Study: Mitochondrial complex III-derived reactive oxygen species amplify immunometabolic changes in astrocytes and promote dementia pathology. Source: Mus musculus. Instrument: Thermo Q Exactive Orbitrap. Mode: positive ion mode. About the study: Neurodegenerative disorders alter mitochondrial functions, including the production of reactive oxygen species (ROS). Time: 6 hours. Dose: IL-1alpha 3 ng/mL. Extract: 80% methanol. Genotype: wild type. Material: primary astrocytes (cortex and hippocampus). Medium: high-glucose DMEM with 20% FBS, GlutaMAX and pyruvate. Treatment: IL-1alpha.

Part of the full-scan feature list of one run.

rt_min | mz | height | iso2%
0.37 | 83.060 | 3.1e6 | -
0.58 | 81.045 | 1.5e6 | -
0.74 | 83.060 | 3.2e6 | -
1.08 | 81.045 | 1.5e6 | -
1.46 | 81.045 | 1.5e6 | -
1.53 | 98.071 | 4.4e5 | -
1.69 | 553.389 | 1.6e6 | 6
1.69 | 81.045 | 1.5e6 | -
1.71 | 83.060 | 6.5e6 | -
1.71 | 589.460 | 4.3e6 | 7
1.71 | 934.638 | 5.1e5 | 19
1.71 | 576.464 | 3.9e5 | -
1.73 | 531.407 | 2.5e7 | 5
1.73 | 391.283 | 8.5e6 | 4
1.73 | 680.479 | 1.3e6 | 13
1.73 | 663.452 | 1.2e6 | 8
1.73 | 149.023 | 8.3e5 | -
1.73 | 564.428 | 7.5e5 | -
1.73 | 721.505 | 6.8e5 | 14
1.73 | 674.461 | 3.8e5 | -
1.75 | 190.049 | 6.4e5 | -
1.77 | 804.551 | 9.9e5 | -
1.77 | 84.508 | 8.7e5 | -
1.77 | 856.582 | 5.8e5 | -
1.77 | 818.603 | 3.7e5 | -
1.79 | 808.582 | 1.7e7 | -
1.79 | 810.597 | 1.1e7 | 19
1.79 | 83.060 | 6.2e6 | -
1.79 | 806.567 | 6.1e6 | -
1.79 | 786.598 | 5.3e6 | -
1.79 | 780.552 | 3.0e6 | -
1.79 | 834.598 | 2.9e6 | -
1.79 | 836.613 | 2.6e6 | -
1.79 | 832.582 | 2.1e6 | -
1.79 | 766.535 | 1.7e6 | -
1.79 | 750.541 | 1.7e6 | -
1.79 | 794.603 | 1.4e6 | 23
1.79 | 766.572 | 1.1e6 | -
1.79 | 792.550 | 1.0e6 | -
1.79 | 792.588 | 9.8e5 | -
1.79 | 754.536 | 9.3e5 | -
1.79 | 756.552 | 9.1e5 | -
1.79 | 830.566 | 8.0e5 | -
1.79 | 796.581 | 7.9e5 | -
1.79 | 768.587 | 7.9e5 | 20
1.79 | 89.841 | 7.0e5 | -
1.79 | 858.598 | 6.1e5 | -
1.79 | 740.521 | 6.1e5 | -
1.79 | 728.521 | 5.1e5 | -
1.81 | 760.583 | 2.3e7 | 13
1.81 | 782.567 | 1.6e7 | 24
1.81 | 732.552 | 1.2e7 | -
1.81 | 758.567 | 6.2e6 | -
1.81 | 730.537 | 2.4e6 | -
1.81 | 768.551 | 2.0e6 | 21
1.81 | 746.567 | 1.4e6 | 19
1.81 | 790.535 | 1.1e6 | -
1.81 | 794.566 | 1.1e6 | -
1.81 | 84.508 | 1.0e6 | -
1.81 | 724.526 | 9.4e5 | 22
1.81 | 774.541 | 7.3e5 | -
1.81 | 748.525 | 6.9e5 | -
1.81 | 86.951 | 6.6e5 | -
1.81 | 776.555 | 5.2e5 | -
1.81 | 81.393 | 5.1e5 | -
1.81 | 772.583 | 5.0e5 | -
1.81 | 84.619 | 4.5e5 | -
1.81 | 778.571 | 4.3e5 | -
1.81 | 90.065 | 4.2e5 | -
1.83 | 734.567 | 6.2e6 | 10
1.83 | 706.536 | 2.3e6 | 13
1.83 | 788.613 | 2.1e6 | 11
1.83 | 764.521 | 9.4e5 | -
1.83 | 704.521 | 8.9e5 | -
1.83 | 74.096 | 8.5e5 | -
1.83 | 752.556 | 8.2e5 | 22
1.83 | 718.536 | 7.4e5 | -
1.83 | 904.588 | 6.6e5 | 17
1.83 | 744.552 | 6.3e5 | -
1.83 | 774.597 | 6.2e5 | 8
1.83 | 836.544 | 5.0e5 | -
1.83 | 746.603 | 4.2e5 | 10
1.85 | 720.552 | 6.8e5 | -
1.85 | 838.557 | 4.8e5 | -
1.85 | 84.506 | 4.0e5 | -
1.89 | 267.122 | 5.6e5 | -
1.89 | 473.264 | 4.4e5 | -
1.89 | 812.544 | 4.4e5 | 26
1.89 | 729.589 | 4.0e5 | -
1.91 | 432.237 | 4.6e5 | -
1.91 | 415.210 | 4.4e5 | -
1.93 | 703.573 | 3.2e6 | 12
1.93 | 414.284 | 2.1e6 | 4
1.93 | 701.557 | 8.6e5 | -
1.93 | 731.604 | 8.3e5 | 11
1.93 | 397.258 | 6.7e5 | -
1.95 | 341.195 | 8.8e5 | -
1.95 | 285.133 | 4.5e5 | -
1.97 | 330.245 | 3.8e5 | -
2.07 | 428.373 | 4.2e5 | -
2.09 | 251.185 | 4.7e5 | -
2.13 | 546.354 | 6.2e5 | -
2.13 | 448.341 | 5.3e5 | -
2.15 | 426.357 | 2.4e6 | -
2.15 | 508.375 | 4.7e5 | -
2.17 | 83.060 | 6.1e6 | -
2.17 | 524.370 | 5.1e6 | -
2.17 | 544.338 | 1.5e6 | -
2.17 | 564.358 | 4.6e5 | -
2.19 | 522.354 | 4.1e6 | -
2.19 | 480.344 | 6.2e5 | -
2.21 | 400.341 | 2.6e6 | 3
2.21 | 520.336 | 5.9e5 | -
2.21 | 476.306 | 5.4e5 | -
2.23 | 496.339 | 1.0e7 | 5
2.23 | 398.326 | 1.3e6 | -
2.23 | 432.279 | 5.9e5 | -
2.23 | 332.330 | 5.5e5 | -
2.23 | 545.342 | 5.0e5 | -
2.25 | 510.355 | 4.3e5 | -
2.27 | 83.060 | 5.9e6 | -
2.29 | 372.309 | 7.3e5 | -
2.29 | 388.253 | 6.6e5 | -
2.29 | 502.292 | 4.1e5 | -
2.31 | 494.323 | 1.2e6 | -
2.31 | 518.321 | 6.8e5 | -
2.31 | 482.323 | 4.8e5 | -
2.33 | 344.227 | 4.0e5 | -
2.37 | 300.289 | 5.3e5 | -
2.37 | 370.294 | 4.7e5 | -
2.37 | 468.308 | 4.5e5 | -
2.48 | 83.060 | 5.9e6 | -
2.50 | 256.175 | 5.2e5 | -
2.52 | 239.148 | 7.1e5 | 4
2.54 | 100.075 | 4.0e5 | -
2.56 | 331.204 | 4.3e5 | -
2.67 | 195.122 | 1.1e6 | -
2.69 | 83.060 | 5.2e6 | -
2.91 | 83.060 | 4.9e6 | -
2.91 | 244.190 | 1.3e6 | -
2.91 | 151.096 | 8.6e5 | -
2.91 | 226.180 | 8.1e5 | -
2.91 | 266.172 | 4.1e5 | -
2.93 | 81.045 | 1.5e6 | -
3.04 | 83.060 | 4.3e6 | -
3.15 | 80.020 | 5.4e5 | -
3.17 | 79.021 | 6.2e7 | -
3.17 | 202.038 | 5.8e5 | -
3.21 | 98.071 | 7.1e5 | -
3.25 | 157.035 | 9.1e5 | 9
3.25 | 80.020 | 7.9e5 | -
3.27 | 79.021 | 8.7e7 | 5
3.27 | 120.048 | 5.0e6 | 5
3.27 | 95.060 | 5.5e5 | -
3.29 | 114.091 | 1.2e6 | -
3.34 | 80.020 | 7.4e5 | -
3.38 | 123.055 | 1.7e7 | -
3.38 | 79.024 | 6.2e5 | -
3.46 | 79.019 | 4.3e5 | -
3.53 | 83.060 | 3.5e6 | -
3.53 | 158.154 | 8.8e5 | -
3.55 | 81.044 | 1.6e6 | -
3.66 | 81.045 | 1.5e6 | -
3.68 | 95.060 | 5.5e5 | -
4.01 | 81.045 | 1.5e6 | -
4.06 | 83.060 | 4.2e6 | -
4.13 | 83.060 | 4.6e6 | -
4.17 | 152.070 | 9.1e5 | -
4.19 | 170.081 | 1.1e7 | 1
4.26 | 83.060 | 4.5e6 | -
4.26 | 81.045 | 1.6e6 | -
4.36 | 144.982 | 7.0e5 | 46
4.45 | 355.063 | 1.4e6 | 3
4.52 | 246.169 | 1.9e6 | 1
4.52 | 247.166 | 7.3e5 | -
4.65 | 83.060 | 4.0e6 | -
4.65 | 81.045 | 1.5e6 | -
4.76 | 130.159 | 5.8e6 | -
4.76 | 131.162 | 5.1e5 | -
4.78 | 167.048 | 5.7e5 | -
4.89 | 167.048 | 6.4e5 | -
4.95 | 83.060 | 3.9e6 | -
5.02 | 167.048 | 7.5e5 | -
5.11 | 83.060 | 4.1e6 | -
5.15 | 83.060 | 4.0e6 | -
5.15 | 81.045 | 1.4e6 | -
5.18 | 232.154 | 3.4e6 | 1
5.33 | 79.021 | 1.5e6 | -
5.37 | 134.117 | 3.9e5 | -
5.68 | 210.133 | 7.7e5 | -
5.70 | 172.119 | 1.3e6 | -
5.70 | 98.071 | 8.7e5 | -
5.74 | 114.066 | 3.0e7 | -
5.74 | 227.125 | 2.1e6 | -
5.74 | 136.048 | 1.2e6 | -
5.77 | 172.119 | 1.4e6 | -
5.79 | 115.069 | 1.4e6 | -
5.92 | 146.117 | 1.6e6 | -
5.98 | 218.138 | 7.7e6 | 1
5.98 | 206.027 | 6.4e5 | -
5.98 | 247.003 | 4.6e5 | -
6.05 | 158.117 | 3.7e6 | -
6.05 | 216.170 | 4.1e5 | -
6.13 | 83.060 | 3.8e6 | -
6.18 | 189.073 | 1.6e6 | 1
6.18 | 229.154 | 3.7e5 | -
6.24 | 83.060 | 4.0e6 | -
6.35 | 137.046 | 3.3e6 | -
6.35 | 159.028 | 9.3e5 | -
6.39 | 225.033 | 4.3e5 | 16
6.44 | 184.056 | 1.1e6 | -
6.44 | 225.083 | 7.2e5 | 12
6.44 | 203.062 | 4.6e5 | 14
6.59 | 121.084 | 6.8e5 | -
6.61 | 144.102 | 1.3e6 | -
6.63 | 83.060 | 4.4e6 | -
6.65 | 262.164 | 1.2e6 | -
6.67 | 166.078 | 5.9e5 | -
6.69 | 83.060 | 4.7e6 | -
6.71 | 166.086 | 9.3e7 | -
6.71 | 120.081 | 2.4e7 | -
6.71 | 207.112 | 1.4e6 | -
6.71 | 190.086 | 6.0e5 | -
6.71 | 311.084 | 4.8e5 | 18
6.71 | 394.160 | 4.8e5 | 15
6.71 | 210.050 | 4.6e5 | -
6.71 | 103.054 | 4.6e5 | -
6.73 | 289.102 | 1.9e6 | 14
6.73 | 118.065 | 8.2e5 | -
6.73 | 518.212 | 7.9e5 | 13
6.73 | 144.080 | 5.9e5 | -
6.73 | 413.155 | 5.1e5 | 14
6.73 | 248.076 | 4.2e5 | 14
6.73 | 167.083 | 4.0e5 | 8
6.73 | 149.059 | 3.9e5 | -
6.75 | 79.021 | 8.3e5 | -
6.77 | 83.060 | 5.0e6 | -
6.77 | 81.045 | 1.4e6 | -
6.77 | 86.096 | 5.3e5 | -
6.83 | 86.096 | 3.8e6 | -
6.85 | 167.048 | 1.9e6 | -
6.89 | 134.106 | 4.0e5 | -
6.93 | 204.123 | 5.6e7 | 1
6.93 | 81.045 | 1.3e6 | -
6.93 | 132.106 | 6.2e5 | -
6.95 | 173.128 | 2.2e6 | -
6.95 | 106.086 | 1.4e6 | -
6.95 | 345.186 | 1.1e6 | 11
6.95 | 326.192 | 7.0e5 | -
6.95 | 119.089 | 6.3e5 | -
6.97 | 132.102 | 1.2e8 | -
6.97 | 86.096 | 9.8e6 | -
6.97 | 133.105 | 8.6e6 | -
6.97 | 416.259 | 7.1e5 | 15
6.99 | 255.118 | 3.3e6 | 13
6.99 | 130.086 | 6.1e5 | 28
7.01 | 134.027 | 4.3e5 | -
7.07 | 83.060 | 5.2e6 | -
7.07 | 81.045 | 1.5e6 | -
7.12 | 176.139 | 8.3e6 | 1
7.12 | 140.068 | 9.3e5 | -
7.14 | 118.086 | 7.5e7 | -
7.16 | 220.117 | 6.1e6 | 1
7.16 | 242.099 | 1.1e6 | -
7.22 | 83.060 | 4.2e6 | -
7.24 | 315.165 | 5.4e5 | -
7.24 | 137.045 | 5.1e5 | -
7.24 | 291.069 | 4.2e5 | -
7.28 | 86.096 | 1.0e7 | -
7.30 | 248.149 | 1.8e6 | -
7.30 | 132.107 | 7.6e5 | -
7.32 | 198.087 | 4.9e6 | 1
7.32 | 345.186 | 8.5e5 | 14
7.32 | 416.259 | 6.2e5 | 14
7.32 | 326.192 | 5.0e5 | 14
7.34 | 133.105 | 7.3e6 | 1
7.34 | 277.100 | 9.1e5 | -
7.34 | 132.096 | 7.2e5 | -
7.34 | 132.097 | 6.1e5 | -
7.34 | 87.100 | 5.9e5 | -
7.34 | 134.106 | 5.1e5 | -
7.42 | 162.076 | 1.2e6 | -
7.44 | 171.076 | 4.0e5 | -
7.51 | 205.055 | 8.4e5 | 14
7.55 | 79.021 | 6.6e5 | -
7.67 | 287.087 | 4.7e5 | 14
7.69 | 205.097 | 9.6e6 | 1
7.72 | 188.070 | 4.3e6 | -
7.72 | 83.060 | 4.2e6 | -
7.74 | 232.048 | 1.3e6 | 16
7.76 | 150.058 | 2.3e7 | 5
7.76 | 133.032 | 3.2e6 | 4
7.76 | 151.061 | 1.3e6 | 4
7.76 | 204.134 | 1.1e6 | -
7.76 | 104.053 | 8.1e5 | -
7.76 | 254.030 | 5.1e5 | 15
7.82 | 141.066 | 4.3e5 | -
7.84 | 83.060 | 3.8e6 | -
8.01 | 83.060 | 3.8e6 | -
8.01 | 236.037 | 1.0e6 | 14
8.01 | 104.070 | 7.8e5 | -
8.01 | 203.139 | 5.6e5 | -
8.05 | 148.097 | 4.6e5 | -
8.07 | 123.055 | 6.9e5 | -
8.17 | 72.081 | 1.1e6 | -
8.19 | 74.096 | 3.8e5 | -
8.23 | 72.081 | 2.5e6 | -
8.25 | 263.085 | 9.9e5 | 16
8.25 | 118.090 | 3.9e5 | 67
8.30 | 118.086 | 5.7e7 | -
8.30 | 72.081 | 2.9e6 | -
8.32 | 241.103 | 2.7e6 | 12
8.32 | 159.113 | 6.1e5 | 6
8.32 | 317.155 | 4.6e5 | 14
8.34 | 118.081 | 3.7e5 | -
8.36 | 170.092 | 2.6e6 | -
8.38 | 116.070 | 2.8e7 | 1
8.38 | 117.074 | 1.6e6 | -
8.38 | 124.024 | 9.9e5 | -
8.40 | 239.087 | 8.7e5 | 15
8.44 | 124.087 | 5.0e5 | -
8.46 | 165.051 | 2.0e7 | -
8.46 | 104.107 | 4.0e6 | -
8.46 | 167.048 | 3.2e6 | -
8.52 | 183.061 | 1.3e6 | -
8.54 | 206.077 | 9.5e6 | 15
8.54 | 265.051 | 5.0e5 | 27
8.54 | 229.154 | 4.3e5 | -
8.63 | 114.091 | 8.9e5 | -
8.67 | 223.041 | 7.5e5 | -
8.67 | 247.003 | 4.4e5 | -
8.69 | 206.027 | 8.9e5 | -
8.77 | 136.075 | 8.5e5 | -
8.79 | 104.107 | 3.8e7 | -
8.79 | 162.112 | 2.5e7 | 1
8.79 | 160.133 | 2.9e6 | -
8.79 | 123.055 | 7.1e5 | -
8.79 | 189.087 | 4.1e5 | -
8.82 | 146.117 | 3.4e6 | -
8.84 | 81.045 | 1.1e6 | -
8.86 | 285.042 | 4.2e5 | 17
8.88 | 104.103 | 9.4e5 | -
8.92 | 104.107 | 1.6e8 | -
8.92 | 105.110 | 9.2e6 | -
8.92 | 166.054 | 7.6e5 | -
8.92 | 243.183 | 4.5e5 | 31
8.92 | 122.071 | 4.4e5 | -
8.94 | 105.110 | 8.8e6 | -
8.94 | 384.113 | 8.6e5 | 11
8.94 | 184.045 | 7.7e5 | -
8.94 | 307.062 | 6.1e5 | -
8.96 | 166.051 | 2.3e6 | -
8.98 | 182.081 | 2.6e7 | -
8.98 | 263.061 | 3.5e6 | 13
8.98 | 136.075 | 2.6e6 | -
8.98 | 305.097 | 9.9e5 | 13
8.98 | 123.044 | 6.5e5 | -
8.98 | 266.114 | 3.9e5 | -
9.00 | 304.087 | 5.1e5 | -
9.02 | 83.060 | 3.9e6 | -
9.04 | 265.111 | 3.2e6 | -
9.04 | 136.075 | 2.1e6 | -
9.08 | 139.050 | 6.1e5 | -
9.10 | 225.071 | 3.2e6 | 14
9.10 | 132.102 | 1.0e6 | -
9.10 | 199.001 | 6.8e5 | -
9.10 | 196.004 | 3.9e5 | -
9.12 | 83.060 | 3.2e6 | -
9.16 | 83.060 | 4.0e6 | -
9.16 | 81.045 | 1.2e6 | -
9.18 | 170.092 | 2.0e6 | -
9.27 | 175.107 | 9.7e5 | -
9.29 | 119.089 | 4.4e5 | -
9.35 | 265.076 | 1.3e6 | 15
9.35 | 205.068 | 8.1e5 | -
9.35 | 287.058 | 4.2e5 | 16
9.48 | 130.086 | 1.2e6 | -
9.57 | 104.070 | 1.8e6 | -
9.57 | 285.042 | 4.2e5 | 14
9.66 | 229.118 | 7.4e5 | -
9.68 | 263.060 | 4.0e6 | 14
9.68 | 234.077 | 9.8e5 | 5
9.68 | 105.042 | 6.9e5 | -
9.68 | 203.052 | 5.3e5 | -
9.72 | 304.087 | 5.6e5 | 12
9.74 | 230.575 | 1.4e6 | -
9.74 | 181.570 | 3.8e5 | -
9.76 | 280.091 | 5.0e7 | 1
9.76 | 296.065 | 4.2e6 | 6
9.76 | 270.092 | 7.2e5 | -
9.76 | 221.018 | 5.4e5 | -
9.78 | 132.065 | 4.8e6 | -
9.80 | 408.629 | 7.3e5 | -
9.82 | 397.645 | 8.2e6 | -
9.82 | 269.094 | 5.9e6 | -
9.82 | 340.100 | 1.4e6 | -
9.84 | 258.109 | 2.3e8 | 1
9.84 | 537.194 | 1.1e7 | -
9.84 | 83.060 | 6.0e6 | -
9.84 | 316.162 | 5.2e5 | -
